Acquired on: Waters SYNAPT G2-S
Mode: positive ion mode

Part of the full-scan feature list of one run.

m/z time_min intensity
455.3354 0.21 7.5e2
218.9298 0.21 6.6e2
242.2845 0.21 6.2e2
157.1092 0.21 4.8e2
123.0672 0.23 6.2e2
367.3339 0.23 6.0e2
204.1244 0.24 6.9e2
85.0763 0.26 5.7e2
355.0699 0.28 1.5e3
108.9617 0.31 5.3e3
125.9646 0.31 3.9e3
84.9381 0.31 3.2e3
100.9571 0.31 3.1e3
138.9645 0.31 2.9e3
113.9640 0.33 2.6e4
137.9645 0.33 1.6e4
226.8722 0.33 1.2e4
225.8656 0.33 1.1e4
254.8683 0.33 1.0e4
72.9374 0.33 8.9e3
307.0965 0.33 8.4e3
98.9616 0.33 7.9e3
441.8015 0.33 7.7e3
180.8680 0.33 7.3e3
97.9691 0.33 6.6e3
109.9695 0.33 6.5e3
267.8989 0.33 5.3e3
398.8436 0.33 5.3e3
399.1224 0.33 5.2e3
245.8655 0.33 5.1e3
93.9746 0.33 4.9e3
272.8784 0.33 4.7e3
139.9882 0.33 4.5e3
122.9643 0.33 4.4e3
482.8280 0.33 4.2e3
96.9380 0.33 4.1e3
112.9670 0.33 4.0e3
221.8944 0.33 3.8e3
426.8388 0.33 3.5e3
383.1278 0.33 3.5e3
